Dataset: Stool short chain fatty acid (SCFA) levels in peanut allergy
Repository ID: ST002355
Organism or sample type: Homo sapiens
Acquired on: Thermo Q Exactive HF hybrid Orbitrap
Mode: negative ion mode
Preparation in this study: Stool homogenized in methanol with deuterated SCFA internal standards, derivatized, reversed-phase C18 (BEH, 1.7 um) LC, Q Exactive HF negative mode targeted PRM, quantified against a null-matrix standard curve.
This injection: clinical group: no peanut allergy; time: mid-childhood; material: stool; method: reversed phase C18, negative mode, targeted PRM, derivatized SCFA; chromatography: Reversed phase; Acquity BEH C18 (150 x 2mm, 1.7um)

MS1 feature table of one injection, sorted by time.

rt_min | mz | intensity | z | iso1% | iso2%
4.45 | 190.9211 | 7.9e3 | - | - | -
4.45 | 160.9821 | 5.7e3 | - | - | -
4.45 | 155.8735 | 5.5e3 | - | - | -
4.45 | 492.8066 | 5.5e3 | - | - | -
4.46 | 223.9022 | 2.1e4 | - | - | -
4.46 | 265.9512 | 7.5e3 | - | - | -
4.46 | 352.8726 | 2.6e4 | - | - | -
4.46 | 174.8284 | 8.5e3 | - | - | -
4.46 | 211.9924 | 6.0e3 | - | - | -
4.47 | 295.8822 | 1.1e4 | - | - | -
4.47 | 278.8536 | 6.2e3 | - | - | -
4.47 | 191.1074 | 5.6e3 | - | - | -
4.47 | 315.8338 | 5.6e3 | - | - | -
4.47 | 194.9328 | 7.6e3 | - | - | -
4.47 | 185.8778 | 7.1e3 | - | - | -
4.47 | 240.8709 | 7.0e3 | - | - | -
4.47 | 205.7874 | 5.5e3 | - | - | -
4.47 | 235.8617 | 2.4e4 | - | - | -
4.47 | 237.9249 | 1.3e4 | - | - | -
4.47 | 245.1607 | 6.0e3 | - | - | -
4.47 | 168.0021 | 6.0e3 | - | - | -
4.47 | 288.9370 | 5.9e3 | - | - | -
4.48 | 182.9769 | 6.4e3 | - | - | -
4.48 | 488.8296 | 1.3e4 | - | - | -
4.48 | 295.1052 | 8.7e3 | - | - | -
4.48 | 152.9777 | 8.6e3 | - | - | -
4.48 | 247.8851 | 8.4e3 | - | - | -
4.48 | 289.8908 | 7.7e3 | - | - | -
4.48 | 216.9188 | 7.4e3 | - | - | -
4.49 | 218.8686 | 7.7e3 | - | - | -
4.49 | 266.8512 | 6.2e3 | - | - | -
4.49 | 242.8875 | 9.4e3 | - | - | -
4.49 | 334.8811 | 7.3e3 | - | - | -
4.49 | 251.8819 | 6.8e3 | - | - | -
4.49 | 372.9038 | 6.7e3 | - | - | -
4.49 | 185.0815 | 6.1e3 | - | - | -
4.49 | 160.9148 | 6.1e3 | - | - | -
4.49 | 249.9641 | 5.6e3 | - | - | -
4.50 | 235.9902 | 2.3e4 | - | - | -
4.50 | 194.9056 | 7.7e3 | - | - | -
4.50 | 233.9113 | 5.7e3 | - | - | -
4.50 | 207.9842 | 1.3e4 | - | - | -
4.50 | 225.0077 | 1.1e4 | - | - | -
4.50 | 194.9269 | 7.7e3 | - | - | -
4.50 | 240.9030 | 7.5e3 | - | - | -
4.50 | 237.9077 | 6.0e3 | - | - | -
4.50 | 306.8595 | 5.6e3 | - | - | -
4.51 | 289.0242 | 2.5e4 | - | - | -
4.51 | 200.9330 | 8.5e3 | - | - | -
4.51 | 157.9306 | 8.5e3 | - | - | -
4.51 | 161.9251 | 6.3e3 | - | - | -
4.51 | 235.0037 | 5.6e3 | - | - | -
4.51 | 206.9885 | 5.6e3 | - | - | -
4.51 | 222.9062 | 7.7e3 | - | - | -
4.51 | 416.8476 | 7.0e3 | - | - | -
4.51 | 169.9069 | 6.2e3 | - | - | -
4.51 | 267.0102 | 7.2e3 | - | - | -
4.51 | 342.8439 | 6.3e3 | - | - | -
4.51 | 160.9821 | 6.2e3 | - | - | -
4.51 | 214.8592 | 5.9e3 | - | - | -
4.52 | 176.9516 | 8.1e3 | - | - | -
4.52 | 353.8570 | 7.3e3 | - | - | -
4.52 | 172.9574 | 6.3e3 | - | - | -
4.52 | 326.1000 | 1.3e4 | - | - | -
4.52 | 315.0509 | 7.2e3 | - | - | -
4.52 | 259.9099 | 5.6e3 | - | - | -
4.53 | 278.8537 | 6.8e3 | - | - | -
4.53 | 200.9193 | 9.0e3 | - | - | -
4.53 | 159.1020 | 7.3e3 | - | - | -
4.53 | 160.9167 | 7.1e3 | - | - | -
4.53 | 369.9062 | 5.6e3 | - | - | -
4.54 | 279.0739 | 2.3e4 | - | - | -
4.54 | 266.0899 | 1.0e4 | - | - | -
4.54 | 184.9180 | 9.2e3 | - | - | -
4.54 | 195.9274 | 7.9e3 | - | - | -
4.54 | 255.8820 | 7.2e3 | - | - | -
4.54 | 325.0796 | 9.3e3 | - | - | -
4.54 | 261.8802 | 6.8e3 | - | - | -
4.54 | 308.8906 | 6.3e3 | - | - | -
4.55 | 341.9062 | 9.4e3 | - | - | -
4.55 | 358.8108 | 7.1e3 | - | - | -
4.55 | 276.8798 | 6.6e3 | - | - | -
4.55 | 181.9467 | 6.1e3 | - | - | -
4.55 | 209.9293 | 6.1e3 | - | - | -
4.55 | 182.0567 | 5.7e3 | - | - | -
4.55 | 223.9022 | 2.4e4 | - | - | -
4.55 | 332.9327 | 1.0e4 | - | - | -
4.55 | 173.9441 | 8.8e3 | - | - | -
4.55 | 155.8734 | 5.5e3 | - | - | -
4.56 | 287.9134 | 8.7e3 | - | - | -
4.56 | 293.0616 | 2.6e4 | - | - | -
4.56 | 438.2301 | 9.4e3 | - | - | -
4.56 | 253.9039 | 6.8e3 | - | - | -
4.56 | 210.9403 | 6.1e3 | - | - | -
4.56 | 160.9148 | 5.6e3 | - | - | -
4.57 | 207.9844 | 1.2e4 | - | - | -
4.57 | 157.9306 | 8.0e3 | - | - | -
4.57 | 174.9968 | 7.5e3 | - | - | -
4.57 | 251.8819 | 6.8e3 | - | - | -
4.57 | 255.0265 | 6.6e3 | - | - | -
4.57 | 248.9190 | 8.4e3 | - | - | -
4.57 | 173.9958 | 6.7e3 | - | - | -
4.57 | 174.8281 | 6.6e3 | - | - | -
4.57 | 255.9514 | 5.9e3 | - | - | -
4.58 | 375.8444 | 5.9e3 | - | - | -
4.58 | 207.8782 | 1.3e4 | - | - | -
4.58 | 184.0247 | 7.2e3 | - | - | -
4.58 | 191.9286 | 6.8e3 | - | - | -
4.58 | 252.8837 | 6.7e3 | - | - | -
4.58 | 217.9018 | 6.3e3 | - | - | -
4.58 | 169.0500 | 5.9e3 | - | - | -
4.58 | 354.8964 | 5.6e3 | - | - | -
4.58 | 205.7873 | 5.6e3 | - | - | -
4.59 | 175.9682 | 9.0e3 | - | - | -
4.59 | 210.8341 | 8.1e3 | - | - | -
4.59 | 175.9413 | 8.0e3 | - | - | -
4.59 | 203.8794 | 7.3e3 | - | - | -
4.59 | 353.8572 | 6.9e3 | - | - | -
4.59 | 202.9288 | 9.4e3 | - | - | -
4.59 | 174.9146 | 8.1e3 | - | - | -
4.59 | 247.8851 | 7.7e3 | - | - | -
4.59 | 162.9330 | 6.6e3 | - | - | -
4.59 | 182.9769 | 6.4e3 | - | - | -
4.60 | 292.0693 | 2.9e4 | - | - | -
4.60 | 470.2530 | 2.6e4 | 1 | 33 | -
4.60 | 285.0008 | 8.2e3 | - | - | -
4.60 | 155.8734 | 7.9e3 | - | - | -
4.60 | 308.9168 | 6.0e3 | - | - | -
4.61 | 223.9021 | 1.9e4 | - | - | -
4.61 | 225.0619 | 6.8e3 | - | - | -
4.61 | 199.9361 | 6.6e3 | - | - | -
4.61 | 174.9966 | 7.2e3 | - | - | -
4.61 | 191.9295 | 6.3e3 | - | - | -
4.61 | 240.8709 | 6.1e3 | - | - | -
4.61 | 161.9350 | 6.1e3 | - | - | -
4.62 | 207.9842 | 1.2e4 | - | - | -
4.62 | 184.9181 | 9.6e3 | - | - | -
4.62 | 154.0139 | 7.0e3 | - | - | -
4.62 | 446.9069 | 6.4e3 | - | - | -
4.62 | 308.9986 | 6.4e3 | - | - | -
4.62 | 166.8940 | 6.3e3 | - | - | -
4.62 | 373.1161 | 2.6e4 | 1 | 22 | -
4.62 | 174.8284 | 6.9e3 | - | - | -
4.62 | 322.0798 | 6.0e3 | - | - | -
4.62 | 227.9014 | 5.9e3 | - | - | -
4.62 | 206.9885 | 5.6e3 | - | - | -
4.62 | 211.9924 | 7.0e3 | - | - | -
4.62 | 172.9574 | 6.5e3 | - | - | -
4.62 | 369.8618 | 6.2e3 | - | - | -
4.62 | 252.9967 | 5.5e3 | - | - | -
4.63 | 369.9062 | 6.7e3 | - | - | -
4.63 | 288.9370 | 6.3e3 | - | - | -
4.63 | 387.8348 | 5.9e3 | - | - | -
4.63 | 266.8512 | 7.3e3 | - | - | -
4.63 | 240.9030 | 7.0e3 | - | - | -
4.63 | 285.0008 | 6.2e3 | - | - | -
4.63 | 187.0972 | 6.2e3 | - | - | -
4.63 | 205.7873 | 5.6e3 | - | - | -
4.63 | 307.9169 | 5.5e3 | - | - | -
4.64 | 235.8616 | 2.4e4 | - | - | -
4.64 | 452.9238 | 5.9e3 | - | - | -
4.64 | 249.9641 | 5.6e3 | - | - | -
4.64 | 177.8650 | 1.0e4 | - | - | -
4.64 | 346.8024 | 7.4e3 | - | - | -
4.64 | 267.9533 | 6.3e3 | - | - | -
4.64 | 168.9804 | 6.2e3 | - | - | -
4.64 | 276.8799 | 6.1e3 | - | - | -
4.64 | 235.0037 | 6.0e3 | - | - | -
4.65 | 344.9797 | 6.7e3 | - | - | -
4.65 | 185.0274 | 5.7e3 | - | - | -
4.65 | 326.0636 | 1.3e4 | - | - | -
4.65 | 235.9900 | 2.4e4 | - | - | -
4.65 | 236.9992 | 7.5e3 | - | - | -
4.65 | 374.9074 | 6.3e3 | - | - | -
4.65 | 181.9467 | 6.3e3 | - | - | -
4.65 | 253.8790 | 5.8e3 | - | - | -
4.66 | 194.0568 | 6.8e3 | - | - | -
4.66 | 252.8838 | 6.6e3 | - | - | -
4.66 | 197.0757 | 6.4e3 | - | - | -
4.66 | 289.8908 | 5.9e3 | - | - | -
4.66 | 251.8818 | 7.5e3 | - | - | -
4.66 | 342.0949 | 7.3e3 | - | - | -
4.66 | 308.8906 | 6.4e3 | - | - | -
4.66 | 206.9885 | 6.1e3 | - | - | -
4.67 | 334.8812 | 7.3e3 | - | - | -
4.67 | 230.9138 | 7.1e3 | - | - | -
4.67 | 235.8634 | 1.9e4 | - | - | -
4.67 | 236.8577 | 6.9e3 | - | - | -
4.67 | 222.8992 | 6.7e3 | - | - | -
4.68 | 191.0195 | 1.2e4 | - | - | -
4.68 | 188.9072 | 7.1e3 | - | - | -
4.68 | 354.8587 | 6.7e3 | - | - | -
4.68 | 205.8922 | 5.5e3 | - | - | -
4.68 | 235.9903 | 2.4e4 | - | - | -
4.68 | 182.0567 | 7.2e3 | - | - | -
4.69 | 159.9385 | 1.4e4 | - | - | -
4.69 | 200.9330 | 7.7e3 | - | - | -
4.69 | 259.8975 | 7.2e3 | - | - | -
4.69 | 272.9252 | 6.2e3 | - | - | -
4.69 | 169.0501 | 6.2e3 | - | - | -
4.69 | 261.8137 | 5.6e3 | - | - | -
4.69 | 353.8571 | 8.2e3 | - | - | -
4.69 | 273.8850 | 6.8e3 | - | - | -
4.69 | 186.9336 | 6.7e3 | - | - | -
4.70 | 200.8898 | 6.7e3 | - | - | -
4.70 | 425.1325 | 5.6e3 | - | - | -
4.70 | 254.0978 | 2.6e4 | - | - | -
4.70 | 222.9111 | 6.7e3 | - | - | -
4.70 | 443.0108 | 1.5e4 | - | - | -
4.70 | 445.0079 | 7.0e3 | - | - | -
4.70 | 174.8281 | 5.5e3 | - | - | -
4.71 | 223.9022 | 2.2e4 | - | - | -
4.71 | 441.0136 | 1.7e4 | - | - | -
4.71 | 252.8840 | 7.5e3 | - | - | -
4.71 | 308.9985 | 6.3e3 | - | - | -
4.71 | 355.8942 | 5.7e3 | - | - | -
4.71 | 351.9014 | 5.5e3 | - | - | -
4.71 | 181.1540 | 1.6e4 | - | - | -
4.71 | 161.9350 | 7.3e3 | - | - | -
4.71 | 157.9306 | 6.8e3 | - | - | -
4.71 | 255.8821 | 6.1e3 | - | - | -
4.71 | 362.9417 | 5.6e3 | - | - | -
4.71 | 202.9182 | 5.5e3 | - | - | -
4.72 | 235.9625 | 7.9e3 | - | - | -
4.72 | 191.9311 | 6.7e3 | - | - | -
4.72 | 227.9015 | 6.1e3 | - | - | -
4.72 | 194.9327 | 5.9e3 | - | - | -
4.72 | 251.0789 | 1.3e4 | - | - | -
4.72 | 429.8605 | 6.3e3 | - | - | -
4.72 | 240.9030 | 6.1e3 | - | - | -
4.72 | 166.8940 | 6.0e3 | - | - | -
4.73 | 340.0111 | 1.4e4 | - | - | -
4.73 | 222.9157 | 8.1e3 | - | - | -
4.73 | 287.0890 | 6.0e3 | - | - | -
4.73 | 268.8688 | 5.8e3 | - | - | -
4.73 | 196.0725 | 6.0e3 | - | - | -
4.74 | 277.9371 | 8.0e3 | - | - | -
4.74 | 261.8801 | 7.0e3 | - | - | -
4.74 | 272.9252 | 5.8e3 | - | - | -
4.74 | 235.9921 | 1.6e4 | - | - | -
4.74 | 319.8881 | 8.1e3 | - | - | -
4.74 | 191.8674 | 7.9e3 | - | - | -
4.74 | 276.9225 | 6.5e3 | - | - | -
4.74 | 246.0289 | 6.0e3 | - | - | -
4.75 | 427.1478 | 2.5e4 | - | - | -
4.76 | 235.9895 | 2.3e4 | - | - | -
4.76 | 174.8284 | 7.9e3 | - | - | -
4.76 | 188.9513 | 6.5e3 | - | - | -
4.77 | 184.9181 | 1.1e4 | - | - | -
4.77 | 163.0395 | 5.7e3 | - | - | -
4.77 | 181.9468 | 5.6e3 | - | - | -
4.77 | 230.9139 | 5.5e3 | - | - | -
4.77 | 176.9516 | 1.0e4 | - | - | -
4.77 | 172.8315 | 7.7e3 | - | - | -
4.78 | 332.9327 | 7.7e3 | - | - | -
4.78 | 194.9269 | 6.1e3 | - | - | -
4.78 | 214.8923 | 6.1e3 | - | - | -
4.78 | 179.8622 | 5.7e3 | - | - | -
4.78 | 261.9201 | 6.2e3 | - | - | -
4.78 | 359.1118 | 5.9e3 | - | - | -
4.79 | 191.9311 | 7.5e3 | - | - | -
4.79 | 294.9863 | 7.4e3 | - | - | -
4.79 | 168.0021 | 6.9e3 | - | - | -
4.79 | 249.9642 | 6.1e3 | - | - | -
4.80 | 196.0725 | 7.4e3 | - | - | -
4.80 | 237.9077 | 6.4e3 | - | - | -
4.80 | 308.8907 | 6.2e3 | - | - | -
4.80 | 194.0569 | 6.0e3 | - | - | -
4.80 | 181.9315 | 5.9e3 | - | - | -
4.80 | 228.9942 | 5.8e3 | - | - | -
4.80 | 223.9022 | 2.5e4 | - | - | -
4.81 | 207.8779 | 1.1e4 | - | - | -
4.81 | 264.9097 | 6.6e3 | - | - | -
4.81 | 203.8794 | 6.1e3 | - | - | -
4.81 | 264.8898 | 5.7e3 | - | - | -
4.81 | 235.0037 | 8.2e3 | - | - | -
4.82 | 224.0677 | 1.8e4 | - | - | -
4.82 | 223.9181 | 9.0e3 | - | - | -
4.82 | 194.9056 | 7.2e3 | - | - | -
4.82 | 202.9971 | 5.7e3 | - | - | -
4.82 | 174.8284 | 7.9e3 | - | - | -
4.82 | 191.9301 | 7.5e3 | - | - | -
4.82 | 259.9100 | 5.5e3 | - | - | -
4.83 | 181.8385 | 7.7e3 | - | - | -
4.83 | 188.9512 | 6.0e3 | - | - | -
4.83 | 156.9869 | 5.9e3 | - | - | -
4.83 | 207.9838 | 1.1e4 | - | - | -
4.83 | 174.9965 | 7.7e3 | - | - | -
4.83 | 255.8821 | 6.4e3 | - | - | -
4.83 | 197.0757 | 6.3e3 | - | - | -
4.83 | 308.9168 | 6.3e3 | - | - | -
4.83 | 393.8503 | 6.2e3 | - | - | -
4.83 | 358.8204 | 7.1e3 | - | - | -
4.84 | 223.9022 | 2.1e4 | - | - | -
4.84 | 319.8882 | 5.8e3 | - | - | -
4.84 | 194.9328 | 6.8e3 | - | - | -
4.84 | 209.9294 | 6.1e3 | - | - | -
4.84 | 299.8282 | 6.0e3 | - | - | -
4.84 | 206.9885 | 5.6e3 | - | - | -
4.85 | 355.8942 | 6.4e3 | - | - | -
4.85 | 175.9413 | 5.7e3 | - | - | -
4.85 | 237.9078 | 5.7e3 | - | - | -
4.85 | 253.8197 | 5.6e3 | - | - | -
4.85 | 327.8599 | 8.4e3 | - | - | -
4.85 | 155.0455 | 7.4e3 | - | - | -
4.85 | 230.9139 | 6.2e3 | - | - | -
4.86 | 308.1259 | 8.7e3 | - | - | -
4.86 | 276.8800 | 5.6e3 | - | - | -
4.86 | 231.8714 | 6.9e3 | - | - | -
4.86 | 375.1093 | 5.5e3 | - | - | -
4.87 | 315.1106 | 1.2e4 | - | - | -
4.87 | 174.8282 | 6.9e3 | - | - | -
4.87 | 182.9769 | 5.7e3 | - | - | -
4.87 | 235.9899 | 2.2e4 | - | - | -
4.87 | 316.8494 | 6.5e3 | - | - | -
4.87 | 207.9840 | 1.1e4 | - | - | -
4.87 | 181.9468 | 6.2e3 | - | - | -
4.88 | 227.9129 | 8.5e3 | - | - | -
4.88 | 296.0893 | 7.2e3 | - | - | -
4.88 | 308.9167 | 6.7e3 | - | - | -
4.88 | 355.8943 | 5.5e3 | - | - | -
4.88 | 276.9226 | 5.5e3 | - | - | -
4.88 | 198.9224 | 1.0e4 | - | - | -
4.88 | 218.8689 | 6.7e3 | - | - | -
4.88 | 320.8649 | 6.6e3 | - | - | -
4.88 | 334.8812 | 6.6e3 | - | - | -
4.89 | 287.1870 | 1.4e4 | - | - | -
4.89 | 222.9837 | 7.0e3 | - | - | -
4.90 | 298.9407 | 7.5e3 | - | - | -
4.90 | 185.0815 | 6.8e3 | - | - | -
4.90 | 162.9330 | 5.8e3 | - | - | -
4.90 | 272.9252 | 6.5e3 | - | - | -
4.91 | 191.8674 | 6.3e3 | - | - | -
4.91 | 174.8280 | 6.4e3 | - | - | -
4.92 | 252.9971 | 7.1e3 | - | - | -
4.92 | 403.0905 | 6.4e3 | - | - | -
4.92 | 256.9555 | 6.0e3 | - | - | -
4.92 | 169.0501 | 5.7e3 | - | - | -
4.92 | 174.9291 | 7.0e3 | - | - | -
4.92 | 261.8801 | 6.3e3 | - | - | -
4.92 | 200.9979 | 6.2e3 | - | - | -
4.92 | 187.0972 | 5.6e3 | - | - | -
4.92 | 168.9805 | 5.5e3 | - | - | -
4.93 | 252.8837 | 7.4e3 | - | - | -
4.93 | 267.9533 | 6.4e3 | - | - | -
4.93 | 194.9367 | 6.1e3 | - | - | -
4.93 | 160.9150 | 7.1e3 | - | - | -
4.93 | 291.0079 | 5.9e3 | - | - | -
4.93 | 237.9077 | 5.6e3 | - | - | -
4.93 | 195.9274 | 5.6e3 | - | - | -
4.95 | 218.8659 | 7.1e3 | - | - | -
4.95 | 222.9062 | 6.3e3 | - | - | -
4.95 | 227.9015 | 6.1e3 | - | - | -
4.95 | 264.9098 | 5.7e3 | - | - | -
4.96 | 317.0071 | 5.8e3 | - | - | -
4.96 | 203.8794 | 5.7e3 | - | - | -
4.96 | 363.8701 | 6.5e3 | - | - | -
4.96 | 174.8282 | 5.6e3 | - | - | -
4.97 | 235.8614 | 2.1e4 | - | - | -
4.97 | 175.8255 | 6.2e3 | - | - | -
4.97 | 279.0739 | 6.9e3 | - | - | -
4.97 | 225.0619 | 6.5e3 | - | - | -
4.98 | 188.9072 | 6.9e3 | - | - | -
4.98 | 252.9970 | 6.6e3 | - | - | -
4.98 | 191.9312 | 6.2e3 | - | - | -
4.98 | 157.9306 | 5.9e3 | - | - | -
4.98 | 358.8108 | 5.6e3 | - | - | -
4.98 | 273.9238 | 6.9e3 | - | - | -
4.98 | 248.8874 | 6.3e3 | - | - | -
4.99 | 240.8710 | 6.8e3 | - | - | -
4.99 | 369.9062 | 5.7e3 | - | - | -
4.99 | 220.9500 | 5.6e3 | - | - | -
4.99 | 235.9904 | 2.1e4 | - | - | -
4.99 | 207.9840 | 1.1e4 | - | - | -
4.99 | 191.0195 | 9.8e3 | - | - | -
4.99 | 287.9132 | 6.9e3 | - | - | -
4.99 | 319.8882 | 6.3e3 | - | - | -
4.99 | 161.9350 | 6.2e3 | - | - | -
4.99 | 255.8821 | 6.0e3 | - | - | -
4.99 | 214.0485 | 5.7e3 | - | - | -
4.99 | 172.8315 | 7.4e3 | - | - | -
4.99 | 174.9965 | 7.3e3 | - | - | -
4.99 | 429.8604 | 6.3e3 | - | - | -
4.99 | 216.9094 | 5.6e3 | - | - | -
5.00 | 257.8570 | 6.2e3 | - | - | -
5.00 | 351.9014 | 5.7e3 | - | - | -
5.00 | 298.9406 | 5.9e3 | - | - | -
5.01 | 160.9821 | 6.8e3 | - | - | -
5.01 | 368.8904 | 5.8e3 | - | - | -
5.01 | 276.8800 | 5.7e3 | - | - | -
5.01 | 232.9150 | 2.7e4 | - | - | -
5.02 | 355.8942 | 6.0e3 | - | - | -
5.02 | 299.8283 | 5.8e3 | - | - | -
5.02 | 397.8266 | 5.6e3 | - | - | -
5.02 | 386.1214 | 1.4e4 | - | - | -
5.03 | 248.9190 | 7.3e3 | - | - | -
5.03 | 218.8689 | 6.2e3 | - | - | -
5.03 | 257.0058 | 5.6e3 | - | - | -
5.03 | 200.9979 | 5.5e3 | - | - | -
5.03 | 344.8225 | 5.5e3 | - | - | -
